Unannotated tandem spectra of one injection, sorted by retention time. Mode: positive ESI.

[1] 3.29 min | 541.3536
| m/z | Abund |
| --- | --- |
| 191.0734 | 100 |
| 377.2569 | 47 |
| 129.1429 | 20 |
| 215.1411 | 18 |
| 248.1315 | 17 |
| 136.0794 | 17 |
| 112.1159 | 16 |
| 120.0847 | 15 |
| 362.2457 | 13 |
| 151.0797 | 13 |
| 295.1690 | 12 |
| 86.1014 | 11 |
| 155.1232 | 11 |
| 192.0783 | 11 |
| 265.1578 | 11 |
| 378.2601 | 11 |
| 319.2043 | 11 |
| 201.1280 | 10 |

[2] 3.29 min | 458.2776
| m/z | Abund |
| --- | --- |
| 206.1211 | 100 |
| 136.0796 | 75 |
| 120.0852 | 38 |
| 247.1135 | 38 |
| 86.1017 | 36 |
| 229.1590 | 34 |
| 323.0945 | 33 |
| 201.0575 | 26 |
| 222.1168 | 23 |
| 129.1077 | 23 |
| 187.1479 | 22 |
| 422.1622 | 22 |
| 277.1951 | 21 |
| 215.1429 | 21 |
| 294.2206 | 19 |
| 70.0707 | 19 |
| 201.1272 | 19 |
| 72.0867 | 16 |

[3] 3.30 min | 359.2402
| m/z | Abund |
| --- | --- |
| 200.1431 | 100 |
| 155.1219 | 89 |
| 86.1017 | 71 |
| 141.1065 | 62 |
| 183.1168 | 48 |
| 132.1063 | 20 |
| 229.1596 | 17 |
| 166.0905 | 16 |
| 120.0860 | 10 |
| 138.0963 | 10 |
| 98.0282 | 10 |
| 201.1281 | 10 |
| 156.1245 | 8 |
| 87.0600 | 8 |
| 325.1785 | 7 |
| 70.0707 | 7 |
| 110.0770 | 6 |
| 142.1100 | 6 |

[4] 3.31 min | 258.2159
| m/z | Abund |
| --- | --- |
| 240.1994 | 100 |
| 222.1884 | 33 |
| 241.2031 | 9 |
| 95.0902 | 6 |
| 81.0745 | 3 |
| 223.1930 | 3 |
| 121.1061 | 2 |
| 70.0711 | 2 |
| 147.1217 | 2 |
| 110.0768 | 2 |
| 109.1065 | 2 |
| 105.0749 | 1 |
| 120.0850 | 1 |
| 194.1950 | 1 |
| 242.2054 | 1 |
| 256.1939 | 1 |
| 140.1112 | 1 |
| 107.0882 | 1 |

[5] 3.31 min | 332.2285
| m/z | Abund |
| --- | --- |
| 173.1328 | 100 |
| 86.1015 | 42 |
| 128.1109 | 15 |
| 174.1364 | 9 |
| 120.0853 | 9 |
| 121.0685 | 5 |
| 110.0766 | 4 |
| 149.0639 | 3 |
| 160.0909 | 3 |
| 201.1280 | 3 |
| 72.0870 | 3 |
| 84.0855 | 3 |
| 171.1522 | 3 |
| 132.1055 | 3 |
| 129.1080 | 2 |
| 87.1060 | 2 |
| 87.0603 | 2 |
| 105.0720 | 2 |

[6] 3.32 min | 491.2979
| m/z | Abund |
| --- | --- |
| 265.0895 | 100 |
| 279.1373 | 88 |
| 466.2722 | 76 |
| 155.1222 | 58 |
| 236.1319 | 51 |
| 478.2742 | 40 |
| 86.1019 | 36 |
| 229.2056 | 34 |
| 251.0746 | 32 |
| 421.2154 | 26 |
| 488.2780 | 23 |
| 112.1168 | 23 |
| 225.0936 | 23 |
| 452.2565 | 22 |
| 464.2536 | 22 |
| 129.1428 | 21 |
| 70.0709 | 17 |
| 169.1374 | 17 |

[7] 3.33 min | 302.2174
| m/z | Abund |
| --- | --- |
| 86.1015 | 100 |
| 143.1221 | 96 |
| 132.1070 | 15 |
| 144.1257 | 9 |
| 87.1040 | 7 |
| 195.0147 | 6 |
| 120.0854 | 6 |
| 171.1169 | 6 |
| 189.1270 | 6 |
| 107.0548 | 5 |
| 245.0851 | 5 |
| 166.9822 | 5 |
| 84.0854 | 4 |
| 239.0032 | 3 |
| 184.9939 | 3 |
| 110.0765 | 3 |
| 102.0957 | 3 |
| 70.0709 | 3 |

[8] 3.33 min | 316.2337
| m/z | Abund |
| --- | --- |
| 86.1015 | 100 |
| 157.1380 | 86 |
| 188.0752 | 25 |
| 146.0653 | 11 |
| 132.1063 | 9 |
| 158.1401 | 9 |
| 110.0757 | 8 |
| 120.0854 | 6 |
| 87.1038 | 6 |
| 185.1331 | 5 |
| 136.0805 | 4 |
| 159.0945 | 4 |
| 175.1223 | 4 |
| 69.0762 | 4 |
| 70.0710 | 3 |
| 205.1009 | 3 |
| 84.0855 | 3 |
| 130.0890 | 3 |

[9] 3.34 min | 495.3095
| m/z | Abund |
| --- | --- |
| 493.2831 | 100 |
| 265.0891 | 64 |
| 466.2722 | 37 |
| 155.1221 | 30 |
| 229.2052 | 21 |
| 251.0727 | 17 |
| 478.2731 | 16 |
| 421.2141 | 14 |
| 112.1164 | 13 |
| 464.2575 | 12 |
| 467.2746 | 12 |
| 266.0928 | 12 |
| 129.1427 | 12 |
| 452.2576 | 11 |
| 225.0947 | 10 |
| 253.0898 | 8 |
| 100.0799 | 7 |
| 120.0858 | 7 |

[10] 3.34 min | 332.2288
| m/z | Abund |
| --- | --- |
| 173.1325 | 100 |
| 86.1012 | 51 |
| 120.0865 | 17 |
| 128.1106 | 13 |
| 110.0755 | 12 |
| 121.0707 | 11 |
| 174.1337 | 10 |
| 171.1527 | 8 |
| 132.1072 | 7 |
| 201.1277 | 7 |
| 123.0491 | 7 |
| 72.0867 | 6 |
| 149.0636 | 6 |
| 157.0809 | 5 |
| 130.0905 | 5 |
| 132.0878 | 5 |
| 147.1180 | 5 |
| 84.0857 | 5 |

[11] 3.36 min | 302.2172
| m/z | Abund |
| --- | --- |
| 86.1014 | 100 |
| 143.1221 | 80 |
| 107.0535 | 36 |
| 132.1062 | 16 |
| 206.1219 | 12 |
| 120.0849 | 11 |
| 216.1275 | 8 |
| 218.1566 | 6 |
| 129.1060 | 6 |
| 189.1263 | 5 |
| 198.1171 | 5 |
| 84.0866 | 5 |
| 171.1171 | 5 |
| 144.1238 | 4 |
| 150.0956 | 4 |
| 121.0714 | 4 |
| 180.1070 | 4 |
| 87.1053 | 4 |

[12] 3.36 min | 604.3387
| m/z | Abund |
| --- | --- |
| 520.2822 | 100 |
| 550.2924 | 78 |
| 206.1210 | 75 |
| 275.1785 | 45 |
| 521.2855 | 37 |
| 150.0954 | 31 |
| 180.1054 | 30 |
| 551.2959 | 29 |
| 586.3135 | 25 |
| 384.2307 | 23 |
| 532.2821 | 22 |
| 568.3032 | 18 |
| 442.2723 | 18 |
| 366.2204 | 15 |
| 277.1937 | 15 |
| 425.2465 | 15 |
| 216.1261 | 12 |
| 162.0954 | 12 |

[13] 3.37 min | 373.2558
| m/z | Abund |
| --- | --- |
| 86.1016 | 100 |
| 197.1325 | 57 |
| 242.1535 | 51 |
| 196.1483 | 43 |
| 243.1396 | 29 |
| 132.1068 | 26 |
| 214.1588 | 21 |
| 84.0499 | 20 |
| 129.0695 | 17 |
| 215.1433 | 16 |
| 315.1745 | 16 |
| 131.1224 | 15 |
| 224.1438 | 15 |
| 101.0754 | 13 |
| 83.0659 | 12 |
| 252.1413 | 11 |
| 169.1382 | 11 |
| 152.1117 | 11 |

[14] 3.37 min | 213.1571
| m/z | Abund |
| --- | --- |
| 135.1210 | 100 |
| 93.0747 | 34 |
| 79.0597 | 22 |
| 107.0900 | 20 |
| 133.1050 | 12 |
| 136.1243 | 9 |
| 91.0593 | 7 |
| 105.0494 | 7 |
| 105.0742 | 6 |
| 83.0536 | 6 |
| 149.1369 | 5 |
| 97.0701 | 4 |
| 81.0750 | 4 |
| 95.0540 | 3 |
| 131.0897 | 3 |
| 177.1318 | 3 |
| 125.0640 | 3 |
| 139.0795 | 3 |

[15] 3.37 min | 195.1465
| m/z | Abund |
| --- | --- |
| 135.1212 | 100 |
| 93.0744 | 25 |
| 107.0904 | 17 |
| 79.0589 | 15 |
| 105.0482 | 13 |
| 91.0585 | 11 |
| 136.1250 | 10 |
| 133.1053 | 9 |
| 135.0492 | 9 |
| 105.0755 | 8 |
| 83.0544 | 6 |
| 95.0536 | 5 |
| 107.0532 | 4 |
| 77.0434 | 4 |
| 95.0921 | 3 |
| 81.0745 | 3 |
| 94.0779 | 3 |
| 119.0894 | 2 |

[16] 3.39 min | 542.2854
| m/z | Abund |
| --- | --- |
| 265.1578 | 100 |
| 295.1685 | 92 |
| 279.1734 | 80 |
| 313.1780 | 78 |
| 187.1479 | 65 |
| 458.2303 | 58 |
| 218.1058 | 57 |
| 331.1898 | 46 |
| 279.1377 | 45 |
| 200.0950 | 39 |
| 293.1537 | 38 |
| 251.1416 | 34 |
| 236.1162 | 34 |
| 86.1015 | 33 |
| 269.1534 | 31 |
| 184.0646 | 28 |
| 323.1630 | 27 |
| 221.1309 | 24 |

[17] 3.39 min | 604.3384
| m/z | Abund |
| --- | --- |
| 520.2826 | 100 |
| 206.1213 | 85 |
| 550.2928 | 76 |
| 454.2714 | 45 |
| 150.0957 | 41 |
| 275.1780 | 40 |
| 521.2849 | 35 |
| 180.1055 | 32 |
| 551.2949 | 28 |
| 586.3140 | 21 |
| 532.2831 | 19 |
| 384.2301 | 18 |
| 442.2719 | 16 |
| 568.3029 | 16 |
| 425.2460 | 14 |
| 277.1932 | 14 |
| 455.2759 | 14 |
| 234.1372 | 13 |

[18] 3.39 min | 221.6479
| m/z | Abund |
| --- | --- |
| 107.0536 | 100 |
| 162.0590 | 34 |
| 206.1213 | 23 |
| 108.0570 | 6 |
| 144.0479 | 5 |
| 121.0690 | 4 |
| 134.0641 | 4 |
| 72.0866 | 4 |
| 105.0493 | 4 |
| 163.0618 | 4 |
| 116.0541 | 4 |
| 149.0636 | 3 |
| 148.0434 | 2 |
| 207.1249 | 2 |
| 100.0803 | 2 |
| 95.0531 | 1 |
| 103.0598 | 1 |
| 84.0860 | 1 |

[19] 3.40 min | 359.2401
| m/z | Abund |
| --- | --- |
| 86.1013 | 100 |
| 200.1428 | 92 |
| 155.1223 | 82 |
| 201.1265 | 68 |
| 141.1065 | 53 |
| 183.1157 | 48 |
| 132.1055 | 28 |
| 156.1063 | 24 |
| 138.0954 | 18 |
| 215.1410 | 17 |
| 120.0848 | 17 |
| 166.0924 | 13 |
| 110.0766 | 12 |
| 70.0705 | 10 |
| 325.1791 | 9 |
| 87.0614 | 9 |
| 98.0292 | 9 |
| 202.1284 | 9 |

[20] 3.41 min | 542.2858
| m/z | Abund |
| --- | --- |
| 265.1578 | 100 |
| 295.1690 | 80 |
| 279.1740 | 77 |
| 313.1792 | 66 |
| 458.2314 | 58 |
| 218.1063 | 52 |
| 187.1479 | 51 |
| 293.1529 | 42 |
| 331.1902 | 36 |
| 200.0956 | 35 |
| 279.1380 | 35 |
| 86.1017 | 30 |
| 221.1320 | 28 |
| 236.1165 | 27 |
| 251.1428 | 25 |
| 269.1536 | 24 |
| 184.0642 | 22 |
| 488.2415 | 20 |

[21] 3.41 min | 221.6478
| m/z | Abund |
| --- | --- |
| 162.0591 | 100 |
| 107.0538 | 32 |
| 144.0490 | 17 |
| 134.0644 | 14 |
| 163.0621 | 10 |
| 116.0538 | 7 |
| 206.1218 | 7 |
| 148.0437 | 6 |
| 108.0573 | 2 |
| 145.0514 | 2 |
| 121.0693 | 1 |
| 105.0498 | 1 |

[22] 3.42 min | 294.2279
| m/z | Abund |
| --- | --- |
| 206.1218 | 100 |
| 107.0539 | 52 |
| 217.0537 | 28 |
| 181.1000 | 20 |
| 86.1027 | 20 |
| 110.0767 | 18 |
| 163.0907 | 15 |
| 120.0842 | 14 |
| 72.0869 | 13 |
| 149.0656 | 12 |
| 207.1248 | 11 |
| 277.1950 | 11 |
| 114.1063 | 11 |
| 131.1336 | 10 |
| 189.0559 | 10 |
| 159.0974 | 10 |
| 263.0745 | 9 |
| 241.0439 | 8 |

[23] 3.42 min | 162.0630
| m/z | Abund |
| --- | --- |
| 162.0592 | 100 |
| 116.0540 | 55 |
| 144.0491 | 28 |
| 89.0438 | 23 |
| 134.0640 | 11 |
| 117.0576 | 6 |
| 120.0479 | 6 |
| 145.0519 | 3 |
| 133.0561 | 2 |
| 105.0487 | 2 |
| 94.0697 | 2 |
| 107.0526 | 2 |
| 117.0383 | 2 |
| 92.0548 | 2 |
| 91.0598 | 2 |
| 90.0462 | 1 |
| 129.0484 | 1 |
| 77.0452 | 1 |

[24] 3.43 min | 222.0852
| m/z | Abund |
| --- | --- |
| 162.0592 | 100 |
| 144.0488 | 20 |
| 134.0642 | 13 |
| 116.0539 | 8 |
| 107.0539 | 7 |
| 163.0627 | 7 |
| 148.0435 | 6 |
| 206.1215 | 2 |
| 145.0506 | 1 |
| 135.0677 | 1 |
| 92.0540 | 1 |

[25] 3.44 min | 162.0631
| m/z | Abund |
| --- | --- |
| 116.0540 | 100 |
| 144.0494 | 51 |
| 89.0439 | 41 |
| 134.0642 | 23 |
| 117.0581 | 12 |
| 107.0539 | 10 |
| 120.0492 | 7 |
| 130.0683 | 7 |
| 143.0766 | 5 |
| 79.0624 | 4 |
| 105.0499 | 3 |
| 91.0599 | 3 |
| 133.0574 | 3 |
| 145.0521 | 3 |
| 92.0549 | 3 |
| 90.0479 | 3 |
| 135.0659 | 3 |
| 129.0502 | 3 |

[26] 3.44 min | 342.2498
| m/z | Abund |
| --- | --- |
| 229.1586 | 100 |
| 86.1016 | 59 |
| 185.1683 | 33 |
| 70.0711 | 27 |
| 183.1533 | 13 |
| 72.0868 | 12 |
| 230.1625 | 9 |
| 245.1904 | 7 |
| 120.0843 | 4 |
| 211.1482 | 4 |
| 110.0751 | 4 |
| 213.1620 | 3 |
| 132.1057 | 3 |
| 87.1035 | 2 |
| 129.1054 | 2 |
| 186.1733 | 2 |
| 199.1828 | 2 |
| 116.0759 | 2 |

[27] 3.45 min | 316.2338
| m/z | Abund |
| --- | --- |
| 159.0961 | 100 |
| 188.0752 | 59 |
| 86.1016 | 54 |
| 132.0856 | 35 |
| 144.0848 | 29 |
| 157.1376 | 28 |
| 130.0697 | 20 |
| 170.0641 | 20 |
| 146.0639 | 16 |
| 137.0636 | 10 |
| 110.0751 | 10 |
| 120.0849 | 9 |
| 225.0790 | 8 |
| 107.0533 | 8 |
| 132.1071 | 7 |
| 179.0754 | 7 |
| 167.0754 | 7 |
| 142.0699 | 6 |

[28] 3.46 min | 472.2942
| m/z | Abund |
| --- | --- |
| 206.1215 | 100 |
| 236.1320 | 98 |
| 137.0642 | 22 |
| 235.1480 | 19 |
| 277.1952 | 19 |
| 307.2062 | 18 |
| 455.2565 | 18 |
| 205.1376 | 16 |
| 237.1351 | 15 |
| 306.2208 | 15 |
| 207.1247 | 14 |
| 276.2108 | 13 |
| 294.2212 | 13 |
| 324.2315 | 12 |
| 72.0865 | 9 |
| 107.0540 | 9 |
| 220.1367 | 7 |
| 250.1472 | 7 |

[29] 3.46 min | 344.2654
| m/z | Abund |
| --- | --- |
| 229.1583 | 100 |
| 86.1015 | 83 |
| 185.1692 | 36 |
| 70.0708 | 29 |
| 72.0869 | 15 |
| 230.1624 | 15 |
| 183.1530 | 12 |
| 187.1496 | 8 |
| 245.1889 | 8 |
| 199.1842 | 6 |
| 213.1634 | 5 |
| 211.1483 | 5 |
| 142.1276 | 5 |
| 132.1067 | 5 |
| 233.1560 | 3 |
| 87.1054 | 3 |
| 120.0861 | 3 |
| 130.0686 | 3 |

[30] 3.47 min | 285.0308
| m/z | Abund |
| --- | --- |
| 156.0155 | 100 |
| 108.0489 | 97 |
| 92.0545 | 64 |
| 130.0207 | 13 |
| 110.0650 | 8 |
| 109.0523 | 5 |
| 157.0186 | 5 |
| 120.0593 | 4 |
| 158.0118 | 4 |
| 132.0176 | 3 |
| 93.0577 | 3 |
| 80.0536 | 2 |
| 65.0444 | 2 |
| 219.0488 | 2 |
| 132.0842 | 1 |

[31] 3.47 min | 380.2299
| m/z | Abund |
| --- | --- |
| 187.1480 | 100 |
| 86.1019 | 18 |
| 142.1269 | 17 |
| 101.0754 | 10 |
| 188.1517 | 10 |
| 120.0853 | 7 |
| 143.1226 | 7 |
| 215.1433 | 4 |
| 74.0653 | 3 |
| 166.0910 | 3 |
| 169.1376 | 3 |
| 124.1162 | 2 |
| 126.1320 | 2 |
| 221.1312 | 2 |
| 279.1734 | 2 |
| 84.0497 | 2 |
| 87.1046 | 1 |
| 121.0895 | 1 |

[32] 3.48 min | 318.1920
| m/z | Abund |
| --- | --- |
| 159.0964 | 100 |
| 132.0851 | 49 |
| 188.0747 | 40 |
| 144.0863 | 31 |
| 86.1010 | 25 |
| 146.0648 | 23 |
| 130.0694 | 20 |
| 170.0641 | 20 |
| 245.1398 | 20 |
| 120.0865 | 13 |
| 157.1387 | 12 |
| 160.0984 | 11 |
| 110.0762 | 10 |
| 137.0632 | 9 |
| 142.0693 | 6 |
| 129.1050 | 6 |
| 162.0591 | 6 |
| 189.0761 | 6 |

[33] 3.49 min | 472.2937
| m/z | Abund |
| --- | --- |
| 206.1215 | 100 |
| 236.1320 | 97 |
| 137.0639 | 25 |
| 235.1478 | 18 |
| 277.1951 | 18 |
| 205.1376 | 17 |
| 307.2060 | 16 |
| 455.2570 | 16 |
| 207.1247 | 15 |
| 237.1351 | 15 |
| 276.2108 | 13 |
| 306.2210 | 13 |
| 294.2207 | 12 |
| 324.2312 | 10 |
| 72.0864 | 10 |
| 107.0537 | 9 |
| 250.1470 | 8 |
| 220.1364 | 7 |

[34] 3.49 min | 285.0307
| m/z | Abund |
| --- | --- |
| 108.0490 | 100 |
| 156.0156 | 94 |
| 92.0546 | 57 |
| 110.0647 | 11 |
| 130.0210 | 9 |
| 120.0602 | 5 |
| 109.0529 | 5 |
| 157.0177 | 4 |
| 65.0450 | 3 |
| 93.0585 | 3 |
| 132.0188 | 3 |
| 158.0144 | 2 |
| 80.0551 | 2 |
| 285.0276 | 1 |
| 130.0676 | 1 |
| 219.0482 | 1 |
| 96.0484 | 1 |

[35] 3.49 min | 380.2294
| m/z | Abund |
| --- | --- |
| 187.1485 | 100 |
| 86.1017 | 26 |
| 142.1263 | 19 |
| 120.0850 | 13 |
| 188.1523 | 10 |
| 101.0759 | 9 |
| 143.1245 | 8 |
| 166.0911 | 8 |
| 110.0760 | 6 |
| 74.0658 | 5 |
| 215.1425 | 5 |
| 267.1373 | 5 |
| 124.1164 | 3 |
| 169.1386 | 3 |
| 121.0893 | 2 |
| 126.1317 | 2 |
| 69.0756 | 2 |
| 253.1658 | 2 |

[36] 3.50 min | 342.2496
| m/z | Abund |
| --- | --- |
| 229.1594 | 100 |
| 86.1015 | 81 |
| 185.1690 | 47 |
| 70.0705 | 28 |
| 183.1540 | 21 |
| 72.0859 | 13 |
| 231.1735 | 10 |
| 110.0752 | 10 |
| 132.1063 | 10 |
| 84.0867 | 9 |
| 230.1620 | 7 |
| 120.0852 | 7 |
| 216.1782 | 6 |
| 213.1647 | 5 |
| 130.0702 | 5 |
| 156.0830 | 5 |
| 116.0759 | 5 |
| 245.1901 | 4 |

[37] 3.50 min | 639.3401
| m/z | Abund |
| --- | --- |
| 263.1426 | 100 |
| 295.1687 | 91 |
| 323.1636 | 59 |
| 265.1585 | 52 |
| 293.1532 | 48 |
| 440.2204 | 41 |
| 313.1786 | 37 |
| 116.0750 | 37 |
| 120.0854 | 32 |
| 470.2302 | 27 |
| 279.1379 | 23 |
| 341.1743 | 18 |
| 264.1457 | 17 |
| 331.1893 | 17 |
| 555.2839 | 16 |
| 296.1709 | 16 |
| 621.3168 | 14 |
| 324.1666 | 12 |

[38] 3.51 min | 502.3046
| m/z | Abund |
| --- | --- |
| 236.1316 | 100 |
| 307.2056 | 20 |
| 137.0638 | 19 |
| 235.1480 | 18 |
| 306.2202 | 16 |
| 237.1345 | 15 |
| 324.2311 | 14 |
| 485.2669 | 10 |
| 250.1475 | 8 |
| 253.1577 | 6 |
| 72.0863 | 5 |
| 179.0742 | 4 |
| 325.2347 | 4 |
| 308.2083 | 3 |
| 486.2701 | 3 |
| 86.1015 | 2 |
| 112.1166 | 2 |
| 279.1379 | 2 |

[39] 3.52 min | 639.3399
| m/z | Abund |
| --- | --- |
| 263.1426 | 100 |
| 295.1682 | 83 |
| 323.1635 | 53 |
| 265.1580 | 50 |
| 293.1528 | 45 |
| 116.0751 | 36 |
| 440.2201 | 35 |
| 313.1784 | 34 |
| 120.0854 | 27 |
| 279.1371 | 25 |
| 470.2317 | 21 |
| 341.1742 | 20 |
| 264.1453 | 20 |
| 331.1890 | 18 |
| 555.2834 | 16 |
| 621.3151 | 14 |
| 296.1705 | 14 |
| 281.1531 | 11 |

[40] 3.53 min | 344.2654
| m/z | Abund |
| --- | --- |
| 86.1015 | 100 |
| 185.1689 | 65 |
| 72.0866 | 25 |
| 245.1895 | 16 |
| 229.1583 | 13 |
| 70.0705 | 12 |
| 183.1527 | 11 |
| 132.1057 | 10 |
| 231.1743 | 8 |
| 213.1618 | 8 |
| 87.1048 | 5 |
| 199.1853 | 4 |
| 110.0762 | 4 |
| 120.0854 | 3 |
| 84.0868 | 3 |
| 186.1723 | 3 |
| 114.0967 | 2 |
| 130.0899 | 2 |

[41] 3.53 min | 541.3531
| m/z | Abund |
| --- | --- |
| 171.1535 | 100 |
| 206.1214 | 98 |
| 100.0805 | 83 |
| 277.1944 | 59 |
| 425.2462 | 25 |
| 393.2868 | 24 |
| 120.0854 | 21 |
| 86.1022 | 19 |
| 215.1434 | 16 |
| 207.1233 | 16 |
| 136.0800 | 16 |
| 205.1370 | 15 |
| 375.2792 | 15 |
| 229.1595 | 15 |
| 236.1152 | 15 |
| 295.1686 | 13 |
| 539.2727 | 13 |
| 313.1810 | 12 |

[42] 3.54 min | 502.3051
| m/z | Abund |
| --- | --- |
| 236.1316 | 100 |
| 137.0639 | 20 |
| 307.2054 | 19 |
| 237.1346 | 16 |
| 235.1472 | 16 |
| 306.2200 | 15 |
| 324.2313 | 14 |
| 485.2664 | 9 |
| 250.1465 | 8 |
| 253.1579 | 6 |
| 279.1369 | 5 |
| 72.0868 | 5 |
| 179.0747 | 5 |
| 308.2081 | 4 |
| 486.2690 | 3 |
| 325.2339 | 3 |
| 86.1010 | 2 |
| 138.0677 | 2 |

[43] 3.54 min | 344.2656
| m/z | Abund |
| --- | --- |
| 86.1014 | 100 |
| 185.1685 | 62 |
| 72.0866 | 37 |
| 245.1895 | 26 |
| 132.1064 | 12 |
| 213.1626 | 10 |
| 229.1584 | 9 |
| 87.1050 | 7 |
| 110.0753 | 6 |
| 120.0848 | 5 |
| 199.1846 | 5 |
| 186.1713 | 5 |
| 137.0646 | 5 |
| 70.0714 | 4 |
| 183.1534 | 4 |
| 156.0811 | 3 |
| 137.1007 | 3 |
| 182.0540 | 2 |

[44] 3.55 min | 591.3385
| m/z | Abund |
| --- | --- |
| 299.1636 | 100 |
| 327.1580 | 73 |
| 281.1516 | 61 |
| 317.1731 | 61 |
| 309.1477 | 58 |
| 279.1369 | 51 |
| 229.1587 | 50 |
| 251.1429 | 50 |
| 345.1693 | 37 |
| 116.0748 | 33 |
| 392.2203 | 32 |
| 422.2327 | 32 |
| 204.0907 | 31 |
| 201.1275 | 29 |
| 86.1013 | 26 |
| 440.2418 | 18 |
| 229.1242 | 17 |
| 328.1624 | 16 |

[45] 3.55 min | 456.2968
| m/z | Abund |
| --- | --- |
| 186.1280 | 100 |
| 229.1589 | 75 |
| 220.1366 | 73 |
| 86.1016 | 66 |
| 439.1888 | 64 |
| 246.0799 | 64 |
| 259.0992 | 58 |
| 291.2083 | 56 |
| 201.0569 | 50 |
| 323.0941 | 50 |
| 422.1622 | 48 |
| 200.1434 | 45 |
| 214.1229 | 44 |
| 288.1251 | 42 |
| 201.1262 | 41 |
| 214.0532 | 39 |
| 439.2597 | 39 |
| 120.0855 | 33 |

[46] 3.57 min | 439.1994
| m/z | Abund |
| --- | --- |
| 206.1215 | 100 |
| 147.0482 | 84 |
| 201.0585 | 53 |
| 204.1055 | 42 |
| 323.0947 | 41 |
| 256.0642 | 29 |
| 277.1942 | 27 |
| 294.2211 | 26 |
| 422.1619 | 19 |
| 292.2048 | 15 |
| 205.1364 | 12 |
| 120.0857 | 11 |
| 215.1425 | 11 |
| 229.1583 | 10 |
| 107.0539 | 10 |
| 86.1014 | 10 |
| 72.0863 | 10 |
| 220.1358 | 10 |

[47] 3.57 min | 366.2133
| m/z | Abund |
| --- | --- |
| 120.0849 | 100 |
| 207.1168 | 71 |
| 162.0958 | 26 |
| 144.0847 | 18 |
| 110.0760 | 14 |
| 208.1194 | 11 |
| 86.1018 | 10 |
| 121.0875 | 9 |
| 173.1314 | 7 |
| 103.0588 | 6 |
| 136.0790 | 5 |
| 244.1670 | 5 |
| 175.1219 | 4 |
| 84.0862 | 4 |
| 223.1593 | 4 |
| 156.0815 | 4 |
| 209.0822 | 4 |
| 149.0648 | 4 |

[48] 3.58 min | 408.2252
| m/z | Abund |
| --- | --- |
| 120.0854 | 100 |
| 86.1021 | 64 |
| 215.1429 | 48 |
| 166.0900 | 32 |
| 231.1172 | 26 |
| 102.0589 | 23 |
| 249.1271 | 20 |
| 197.1325 | 19 |
| 277.1218 | 19 |
| 110.0748 | 13 |
| 136.0793 | 12 |
| 159.0963 | 10 |
| 216.1466 | 8 |
| 186.0954 | 8 |
| 121.0869 | 8 |
| 204.1049 | 7 |
| 116.0754 | 7 |
| 130.0898 | 7 |

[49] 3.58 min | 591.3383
| m/z | Abund |
| --- | --- |
| 299.1640 | 100 |
| 317.1730 | 80 |
| 229.1578 | 68 |
| 327.1583 | 65 |
| 309.1489 | 65 |
| 86.1018 | 57 |
| 215.1415 | 56 |
| 279.1380 | 55 |
| 251.1436 | 55 |
| 345.1681 | 54 |
| 281.1530 | 51 |
| 204.0918 | 47 |
| 120.0855 | 44 |
| 335.1848 | 42 |
| 222.1001 | 42 |
| 201.1275 | 40 |
| 116.0751 | 35 |
| 392.2182 | 34 |

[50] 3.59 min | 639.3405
| m/z | Abund |
| --- | --- |
| 263.1425 | 100 |
| 295.1685 | 65 |
| 313.1792 | 62 |
| 323.1633 | 50 |
| 331.1896 | 48 |
| 265.1578 | 36 |
| 341.1738 | 35 |
| 116.0753 | 33 |
| 279.1374 | 33 |
| 293.1530 | 32 |
| 470.2310 | 27 |
| 218.1061 | 26 |
| 440.2208 | 24 |
| 359.1845 | 23 |
| 236.1166 | 23 |
| 120.0853 | 22 |
| 251.1426 | 20 |
| 585.2938 | 18 |

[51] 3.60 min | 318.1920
| m/z | Abund |
| --- | --- |
| 159.0959 | 100 |
| 132.0852 | 38 |
| 144.0850 | 32 |
| 170.0643 | 16 |
| 130.0696 | 14 |
| 160.0987 | 11 |
| 142.0696 | 7 |
| 301.1576 | 5 |
| 133.0891 | 4 |
| 145.0881 | 3 |
| 120.0857 | 2 |
| 115.0588 | 2 |
| 143.0764 | 2 |
| 141.1075 | 2 |
| 299.1171 | 2 |
| 117.0631 | 2 |
| 86.1021 | 1 |
| 271.1122 | 1 |

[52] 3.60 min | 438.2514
| m/z | Abund |
| --- | --- |
| 147.0482 | 100 |
| 204.1058 | 68 |
| 292.2057 | 46 |
| 275.1793 | 21 |
| 323.0939 | 21 |
| 201.0587 | 15 |
| 148.0517 | 10 |
| 205.1093 | 9 |
| 293.2092 | 8 |
| 119.0539 | 8 |
| 256.0637 | 7 |
| 221.1319 | 7 |
| 422.1638 | 6 |
| 120.0856 | 6 |
| 291.0686 | 5 |
| 206.1209 | 5 |
| 86.1011 | 5 |
| 229.1583 | 5 |

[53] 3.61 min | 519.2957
| m/z | Abund |
| --- | --- |
| 211.1482 | 100 |
| 263.1422 | 59 |
| 116.0751 | 56 |
| 120.0853 | 53 |
| 239.1428 | 46 |
| 229.1590 | 35 |
| 257.1530 | 25 |
| 86.1018 | 17 |
| 212.1507 | 12 |
| 264.1454 | 10 |
| 183.1537 | 7 |
| 386.2126 | 7 |
| 240.1454 | 7 |
| 121.0883 | 7 |
| 206.1210 | 6 |
| 201.1274 | 5 |
| 230.1602 | 5 |
| 173.1325 | 5 |

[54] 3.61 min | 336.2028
| m/z | Abund |
| --- | --- |
| 120.0855 | 100 |
| 143.1223 | 24 |
| 86.1015 | 20 |
| 177.1059 | 15 |
| 121.0884 | 10 |
| 110.0758 | 6 |
| 166.0905 | 6 |
| 70.0711 | 5 |
| 103.0600 | 4 |
| 132.1068 | 4 |
| 302.1754 | 3 |
| 84.0851 | 3 |
| 130.0701 | 3 |
| 176.1130 | 3 |
| 205.1024 | 3 |
| 171.1167 | 2 |
| 245.1071 | 2 |
| 254.1167 | 2 |

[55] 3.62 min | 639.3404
| m/z | Abund |
| --- | --- |
| 263.1425 | 100 |
| 295.1685 | 67 |
| 313.1790 | 63 |
| 323.1633 | 49 |
| 331.1895 | 46 |
| 265.1578 | 39 |
| 293.1528 | 35 |
| 341.1741 | 35 |
| 116.0752 | 33 |
| 279.1375 | 31 |
| 470.2308 | 27 |
| 218.1060 | 27 |
| 440.2203 | 24 |
| 236.1165 | 24 |
| 120.0852 | 23 |
| 251.1425 | 22 |
| 359.1844 | 22 |
| 585.2936 | 18 |

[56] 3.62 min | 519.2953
| m/z | Abund |
| --- | --- |
| 211.1479 | 100 |
| 263.1426 | 56 |
| 120.0854 | 53 |
| 116.0752 | 52 |
| 239.1424 | 43 |
| 229.1586 | 35 |
| 257.1523 | 21 |
| 86.1018 | 19 |
| 206.1216 | 14 |
| 212.1511 | 14 |
| 264.1464 | 11 |
| 183.1543 | 10 |
| 173.1327 | 8 |
| 240.1459 | 7 |
| 230.1620 | 6 |
| 201.1267 | 6 |
| 386.2108 | 6 |
| 425.2457 | 5 |

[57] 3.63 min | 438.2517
| m/z | Abund |
| --- | --- |
| 147.0480 | 100 |
| 348.1267 | 64 |
| 204.1056 | 58 |
| 436.2246 | 42 |
| 291.0683 | 40 |
| 120.0853 | 34 |
| 292.2045 | 33 |
| 419.2001 | 30 |
| 323.0932 | 28 |
| 86.1014 | 21 |
| 229.1587 | 19 |
| 201.0584 | 18 |
| 275.1786 | 16 |
| 265.0905 | 14 |
| 206.1212 | 14 |
| 349.1302 | 12 |
| 146.0388 | 11 |
| 256.0651 | 11 |

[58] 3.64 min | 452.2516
| m/z | Abund |
| --- | --- |
| 146.0855 | 100 |
| 100.0802 | 34 |
| 259.1684 | 22 |
| 120.0851 | 19 |
| 86.1018 | 18 |
| 156.0697 | 9 |
| 147.0893 | 7 |
| 239.1785 | 6 |
| 136.0798 | 5 |
| 110.0765 | 5 |
| 213.1611 | 5 |
| 126.0941 | 5 |
| 180.1051 | 5 |
| 241.1591 | 5 |
| 279.1711 | 4 |
| 116.0736 | 4 |
| 169.1379 | 4 |
| 166.0897 | 4 |

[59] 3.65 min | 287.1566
| m/z | Abund |
| --- | --- |
| 215.1294 | 100 |
| 216.1328 | 8 |
| 130.0704 | 5 |
| 158.0656 | 4 |
| 285.1626 | 4 |
| 157.0913 | 4 |
| 108.0478 | 4 |
| 239.1612 | 3 |
| 120.0856 | 3 |
| 81.0750 | 3 |
| 121.0929 | 3 |
| 167.0800 | 3 |
| 119.0853 | 3 |
| 156.0154 | 3 |
| 95.0910 | 2 |
| 161.1381 | 2 |
| 93.0751 | 2 |
| 86.0974 | 2 |

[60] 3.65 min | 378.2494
| m/z | Abund |
| --- | --- |
| 86.1013 | 100 |
| 185.1696 | 88 |
| 120.0854 | 62 |
| 172.1199 | 34 |
| 217.1400 | 28 |
| 229.1590 | 21 |
| 166.0901 | 18 |
| 263.1425 | 16 |
| 72.0855 | 14 |
| 187.1495 | 14 |
| 213.1632 | 11 |
| 70.0701 | 10 |
| 110.0755 | 9 |
| 186.1726 | 8 |
| 104.0574 | 8 |
| 176.1102 | 8 |
| 116.0751 | 8 |
| 279.1724 | 7 |

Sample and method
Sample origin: Mus musculus
Mass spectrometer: impact
Study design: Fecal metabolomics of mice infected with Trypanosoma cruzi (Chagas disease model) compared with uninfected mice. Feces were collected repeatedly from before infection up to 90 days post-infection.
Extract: 50% methanol
Material: feces
Health: healthy
Latitude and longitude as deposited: 32.84 N, 117.26 W
Infection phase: post
Method: LC-MS C18 positive ESI, maXis Impact
Time: day 64 post-infection
Treatment: uninfected control
